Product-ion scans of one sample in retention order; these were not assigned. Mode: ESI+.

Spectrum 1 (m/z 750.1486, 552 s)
intense, 40-100% at m/z 709.3779, 711.3759, 710.3817.
moderate, 10-40% at m/z 693.3471, 712.3837, 695.3405, 694.3470.
faint, 0-10% at m/z 696.3613, 713.3846, 242.9614, 489.1813, 577.3490, 521.2285, 653.3022, 655.3147, 331.1275, 409.2246, 431.1265.

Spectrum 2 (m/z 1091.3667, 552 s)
intense, 40-100% at m/z 577.3323, 578.3370.
moderate, 10-40% at m/z 579.3310, 409.1439, 580.3334, 240.9589, 411.1400.
faint, 0-10% at m/z 242.9547, 226.9475, 581.3319, 410.1613, 555.7958, 244.9468, 191.0300, 168.9371, 239.8506, 577.1759, 531.0545.

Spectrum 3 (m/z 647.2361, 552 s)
intense, 40-100% at m/z 147.1196, 347.1757, 137.0082, 441.2953, 291.1153, 442.2921.
moderate, 10-40% at m/z 235.0591, 105.0756, 403.2422, 159.0194, 459.3354, 215.0719, 240.9646, 121.0156, 130.1714, 348.1736, 226.9545, 539.0696.

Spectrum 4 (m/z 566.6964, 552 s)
intense, 40-100% at m/z 158.9648, 563.3694, 226.9473, 542.6290.
moderate, 10-40% at m/z 162.9333, 564.3904, 227.9650, 159.9695, 311.2845, 281.2944, 228.9578, 563.1538, 267.0455, 498.9364, 199.0542, 270.9201, 213.1499, 494.9744.

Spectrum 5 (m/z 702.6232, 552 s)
intense, 40-100% at m/z 226.9521.
moderate, 10-40% at m/z 158.9655, 295.1464, 156.9830, 700.3635, 227.9560, 196.1139, 296.8688, 321.1443, 591.3671, 699.9474, 252.1171, 520.8947, 542.6423, 362.9318, 302.8101, 634.0508, 171.1018.

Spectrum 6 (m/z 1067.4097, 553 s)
intense, 40-100% at m/z 553.3720, 554.3730.
moderate, 10-40% at m/z 555.3699, 313.1783.
faint, 0-10% at m/z 551.4068, 314.1848, 537.3951, 538.4069, 556.3814, 315.1740, 554.0382, 551.8553, 557.3771, 539.3936, 491.4427, 503.1418, 263.2036, 553.4807.

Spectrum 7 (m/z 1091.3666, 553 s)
intense, 40-100% at m/z 577.3328.
moderate, 10-40% at m/z 578.3383, 579.3308, 409.1457, 240.9582, 411.1444, 580.3344.
faint, 0-10% at m/z 242.9551, 430.9058, 579.4067, 578.6992, 410.1498, 226.9547, 565.2054, 222.9446, 384.7055, 385.1194, 397.6796.

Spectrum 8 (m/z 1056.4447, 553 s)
intense, 40-100% at m/z 537.3943, 538.3976.
moderate, 10-40% at m/z 539.3959.
faint, 0-10% at m/z 540.3950, 541.3995.

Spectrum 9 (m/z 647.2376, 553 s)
intense, 40-100% at m/z 291.1150, 137.0092, 158.9631, 441.3009, 201.8805, 347.1899, 189.1640.
moderate, 10-40% at m/z 153.0053, 122.0137, 222.9505, 392.3136, 556.9600, 348.1743, 577.3749, 134.0741, 175.0317, 235.0423, 592.4636.

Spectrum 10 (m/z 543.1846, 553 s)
intense, 40-100% at m/z 540.3973, 541.3906, 329.0983.
moderate, 10-40% at m/z 162.9368, 219.0022, 402.1572, 331.1127, 144.9664, 539.8600, 158.0295, 498.6074, 437.1185, 171.0002, 199.9227, 204.9860, 499.3676, 251.0311, 164.9279.

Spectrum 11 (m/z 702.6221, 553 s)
intense, 40-100% at m/z 226.9500.
moderate, 10-40% at m/z 321.8651, 655.3503, 700.4898, 151.1507, 699.9684, 158.9664, 162.9409, 214.0807, 204.0894, 378.8955, 324.9683, 186.0835, 329.1146, 698.9788, 579.3697, 620.8943, 670.3638.

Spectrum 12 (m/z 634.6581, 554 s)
intense, 40-100% at m/z 158.9613.
moderate, 10-40% at m/z 122.0955, 564.6519, 196.1808, 239.1390, 537.4123, 226.9494, 228.9604, 440.3827, 309.2932, 357.0183, 217.9066, 283.2686, 608.0671, 631.4538, 587.3059, 185.1290, 259.1398.

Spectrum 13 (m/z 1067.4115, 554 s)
intense, 40-100% at m/z 553.3705, 554.3707, 313.1807.
moderate, 10-40% at m/z 555.3664, 556.3723, 537.3975, 263.2017, 314.1786.
faint, 0-10% at m/z 538.3839, 315.1718, 312.7642, 552.4134, 551.4171, 382.1718, 219.9766, 404.1654, 317.1936, 518.4480.

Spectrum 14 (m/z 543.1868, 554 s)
intense, 40-100% at m/z 540.3984, 329.1115, 162.9341, 275.0628, 233.0122, 231.0029, 220.9757, 247.0127, 331.1043, 109.0955, 135.0852, 144.9298, 218.9774, 246.0264, 413.0417, 160.9374, 137.9407, 245.0115.

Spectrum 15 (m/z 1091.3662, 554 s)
intense, 40-100% at m/z 577.3312, 579.3293.
moderate, 10-40% at m/z 578.3340, 409.1469, 411.1447, 240.9575, 242.9551, 410.1506, 580.3341, 581.3275.
faint, 0-10% at m/z 537.3847, 109.9119, 495.6780, 240.9117, 410.8603, 511.4071, 108.9168, 223.0365.

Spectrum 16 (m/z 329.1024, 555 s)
intense, 40-100% at m/z 180.9457, 116.9289, 136.9340, 134.9418, 152.9532, 230.9942, 164.9282, 154.9529, 146.9450.
moderate, 10-40% at m/z 118.9227, 144.9341, 222.9921, 104.9108, 190.9674, 102.9209, 273.0431, 209.0406, 144.9633.

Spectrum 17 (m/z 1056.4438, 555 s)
intense, 40-100% at m/z 537.3947, 538.3976.
moderate, 10-40% at m/z 539.3951.
faint, 0-10% at m/z 540.3950, 541.3938.

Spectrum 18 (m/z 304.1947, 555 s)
intense, 40-100% at m/z 212.2396, 182.1298, 134.9418, 141.0790, 116.9958.
moderate, 10-40% at m/z 146.9639, 198.8602, 116.9291, 150.9352, 236.9800, 213.2339, 142.9170, 220.9784.
faint, 0-10% at m/z 182.1889.

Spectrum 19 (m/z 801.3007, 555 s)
intense, 40-100% at m/z 509.1585, 460.2894, 677.3374, 543.8668, 749.3527, 403.1409, 544.8748, 537.3755, 375.1809, 376.1816, 543.3697, 544.3707, 543.8745, 545.8715, 460.7890, 216.9824, 545.3650, 750.3589.

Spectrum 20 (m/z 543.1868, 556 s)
intense, 40-100% at m/z 162.9359, 540.4007, 180.9476, 182.9420, 164.9301, 329.1086, 331.1054, 194.9615, 230.9974, 144.9957, 220.9838, 236.0006, 219.0001.
moderate, 10-40% at m/z 261.0573, 134.9399, 333.0966, 403.1455, 233.0088.

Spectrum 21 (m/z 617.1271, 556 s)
intense, 40-100% at m/z 240.9585, 409.1410, 218.9715, 329.1024.
moderate, 10-40% at m/z 577.3260, 247.0255, 162.9370, 331.1164, 222.9681, 180.9454, 242.9543, 164.9556, 578.3441, 579.3292, 220.9858, 102.9503, 190.9693, 150.9377.

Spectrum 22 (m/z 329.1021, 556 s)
intense, 40-100% at m/z 162.9368, 180.9463, 182.9451, 116.9287.
moderate, 10-40% at m/z 140.9803, 164.9288, 134.9455, 146.9423, 181.9467, 118.9247, 224.9829, 146.9245, 232.9919, 184.9448, 181.0505, 259.0402, 261.0140, 151.0062.

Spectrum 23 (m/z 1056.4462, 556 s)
intense, 40-100% at m/z 537.3934, 538.3974.
moderate, 10-40% at m/z 539.3958, 540.3946.
faint, 0-10% at m/z 541.3963, 543.3733.

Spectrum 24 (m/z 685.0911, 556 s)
intense, 40-100% at m/z 537.3939.
moderate, 10-40% at m/z 173.0793, 538.3918, 133.0894, 262.9048, 254.8800, 165.0613, 537.1668, 127.1125.
faint, 0-10% at m/z 497.4388, 162.0300, 618.3027, 384.1159, 165.9344, 529.3812, 536.9777, 403.1512, 428.8437.

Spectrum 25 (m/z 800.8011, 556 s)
intense, 40-100% at m/z 543.3682, 749.3483, 459.2707, 537.3936, 543.8737, 218.9872, 331.1177.
moderate, 10-40% at m/z 182.9446, 544.3881, 375.6749, 376.6824, 747.3478, 544.9136, 751.3455, 544.3569, 273.0533, 747.3786, 375.1719.

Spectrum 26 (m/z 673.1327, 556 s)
intense, 40-100% at m/z 537.3912.
moderate, 10-40% at m/z 539.3942, 309.1490, 403.1472, 162.9332, 671.3839, 226.9497, 329.1035, 466.1336, 538.4246, 139.9536, 538.3850, 328.1041, 541.3680, 163.0348, 247.0202, 471.1098, 540.4045.

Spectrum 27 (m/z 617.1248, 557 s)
intense, 40-100% at m/z 577.3319, 240.9548, 220.9859, 409.1533, 180.9426, 242.9547, 329.1097, 170.9430, 162.9367, 246.0195, 287.0651, 252.9656, 275.0436.
moderate, 10-40% at m/z 410.1453, 216.9780, 186.9460, 169.0142, 245.0145.

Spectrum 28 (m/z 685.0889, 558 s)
intense, 40-100% at m/z 537.4009, 538.4036, 158.9692, 173.0782, 343.1292, 651.4281.
moderate, 10-40% at m/z 539.3990, 162.9968, 171.1044, 429.2853, 536.4711, 681.4836, 443.2023, 480.3086, 615.1648, 172.1290, 537.4489, 540.7483.

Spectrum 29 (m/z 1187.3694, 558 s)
intense, 40-100% at m/z 537.3895.
moderate, 10-40% at m/z 538.3963, 867.1131, 378.8955, 143.0219, 178.0357, 232.9016, 366.7599, 238.0753, 512.4030, 233.2298, 676.8984, 226.9520, 252.9616, 260.9082, 312.9124, 685.7454, 260.8824.

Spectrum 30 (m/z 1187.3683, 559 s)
intense, 40-100% at m/z 537.3904.
moderate, 10-40% at m/z 370.8340, 539.4033, 218.7563, 538.3972, 402.8277, 187.9068, 382.1215, 577.3256, 556.8094, 646.6310, 322.8798, 419.1437, 448.8723, 107.9635, 344.9859, 1128.7622, 1123.6526.

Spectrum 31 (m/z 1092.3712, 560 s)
intense, 40-100% at m/z 577.3305, 579.3322, 578.3443, 409.1480, 580.3359.
moderate, 10-40% at m/z 242.9508, 240.9582, 411.1420, 410.1497, 449.8636, 425.3804, 361.2007, 421.7921, 226.9502, 460.0902, 581.2101, 982.1838, 250.8575.

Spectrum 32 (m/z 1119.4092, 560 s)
intense, 40-100% at m/z 537.3900.
moderate, 10-40% at m/z 538.4023, 458.0562, 175.9517, 324.8496, 494.7790, 412.8839, 474.9450, 354.8514, 383.0205, 603.3055, 698.8045, 334.8911, 539.3981, 585.0839, 607.3305, 374.8845, 158.9665.

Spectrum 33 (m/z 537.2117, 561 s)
intense, 40-100% at m/z 307.9294, 525.2955, 178.9477, 331.1613, 303.9470, 361.1214, 352.7627, 108.9522, 195.0228, 114.0567, 131.0014, 502.7265, 109.1496, 184.8907, 294.7941, 535.1624, 143.0194, 245.2717.

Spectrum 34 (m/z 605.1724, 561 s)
intense, 40-100% at m/z 537.3936, 538.3961.
moderate, 10-40% at m/z 168.1080, 107.9821, 186.7842, 219.0037, 278.9122, 369.2146, 254.9914, 535.7520, 569.3386, 537.4716, 539.4125, 364.8792, 289.0541, 603.4427, 250.9719, 253.8644.

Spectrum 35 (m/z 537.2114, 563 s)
intense, 40-100% at m/z 535.0837, 513.2791, 413.2560, 237.1362, 216.9890, 477.3334, 522.5162, 228.2082, 403.1882, 366.4127, 430.8283, 405.1917, 425.8237, 516.0172, 371.1979, 445.0430, 201.9623, 356.8900.

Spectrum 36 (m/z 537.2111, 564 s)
intense, 40-100% at m/z 387.1649, 369.2016, 334.3127, 341.9174, 263.0762, 214.9260, 265.0134, 406.3549, 136.9213, 343.2841, 358.1776, 370.2443, 104.8492, 405.3566, 158.9265, 488.8739, 384.8422, 358.2379.

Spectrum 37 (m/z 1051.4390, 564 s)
intense, 40-100% at m/z 537.3942.
moderate, 10-40% at m/z 538.3961, 539.3902.
faint, 0-10% at m/z 540.3843, 369.2121, 447.2422, 371.3979.

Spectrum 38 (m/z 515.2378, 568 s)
intense, 40-100% at m/z 143.0136, 248.3138.
moderate, 10-40% at m/z 230.0370, 365.8035, 161.0284, 232.9227, 292.9482, 463.1863, 160.9804, 117.0109, 142.9765, 283.8598, 379.3292, 396.3864, 149.0025, 449.9355, 437.5011, 222.9444.

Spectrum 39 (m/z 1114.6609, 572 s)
intense, 40-100% at m/z 194.0352.
moderate, 10-40% at m/z 196.0311, 195.0430, 190.9832, 204.0297, 665.7495, 881.4542, 210.9501, 164.9899, 717.3994, 803.3078.
faint, 0-10% at m/z 211.9920, 815.6805, 160.9704, 194.9117, 749.9913, 849.1038, 193.0295.

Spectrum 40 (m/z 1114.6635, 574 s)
intense, 40-100% at m/z 194.0337, 196.0345.
moderate, 10-40% at m/z 204.0279, 195.0395, 180.0703, 894.0970.
faint, 0-10% at m/z 303.8881, 765.9746, 944.4796, 98.9452, 197.0400, 192.0175, 1072.9087, 767.5508, 970.4243, 814.9644, 1026.9115, 197.9521.

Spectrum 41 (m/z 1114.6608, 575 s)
intense, 40-100% at m/z 194.0332, 196.0328.
moderate, 10-40% at m/z 415.3792, 195.0339, 162.9231.
faint, 0-10% at m/z 260.2205, 213.1991, 197.0262, 222.0094, 193.7962, 987.3550, 129.0814, 150.9867, 107.9490, 193.9985, 100.1007, 184.0879, 125.1457.

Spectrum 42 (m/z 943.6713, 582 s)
intense, 40-100% at m/z 718.1566, 698.0530, 232.2248, 258.9156, 659.0290, 287.1220, 626.6603, 356.1802, 697.1489, 717.2982, 513.2592, 709.6694, 755.4298, 627.6372, 756.0043, 673.5624, 921.9720.
moderate, 10-40% at m/z 571.2115.

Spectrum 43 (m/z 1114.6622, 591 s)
intense, 40-100% at m/z 194.0350.
moderate, 10-40% at m/z 204.0262, 196.0366, 134.9466, 189.9889, 193.9986, 150.9941, 677.9913, 135.0668, 176.0258, 874.7368, 192.0216, 195.0312, 815.0270, 953.1298, 670.9617, 759.7904, 130.9673.

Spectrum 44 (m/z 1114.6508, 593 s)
intense, 40-100% at m/z 196.0350, 194.0334.
moderate, 10-40% at m/z 211.9920, 420.9102, 190.9558, 547.6662, 135.1594, 195.0455, 206.0189, 178.0198, 549.6194, 624.8083, 863.4130, 130.8967, 103.9666, 123.0373, 809.9044, 883.2574.

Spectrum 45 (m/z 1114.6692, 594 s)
intense, 40-100% at m/z 194.0346.
moderate, 10-40% at m/z 196.0307, 195.0336, 192.0107, 179.0118, 174.9687, 303.1464, 914.5667, 121.9822, 204.0128, 933.9894.
faint, 0-10% at m/z 158.9618, 445.2119, 496.2331, 495.8076, 197.0377, 194.0015, 1001.9059.

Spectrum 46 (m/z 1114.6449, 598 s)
intense, 40-100% at m/z 194.0360, 196.0368.
moderate, 10-40% at m/z 772.1127, 195.0458, 176.0233, 205.0261, 197.0307, 902.8553, 158.9643, 724.8128, 745.2031, 192.0190, 830.1428, 1041.9550, 934.9140, 695.5895, 683.7563, 944.0156.

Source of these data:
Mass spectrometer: maXis
This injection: run type: standard; method: Bruker maXis qTOF, C18, positive ESI, data-dependent MS/MS; extract: methanol
Dataset: Pretwick Phytochemical Library (NIH)
Repository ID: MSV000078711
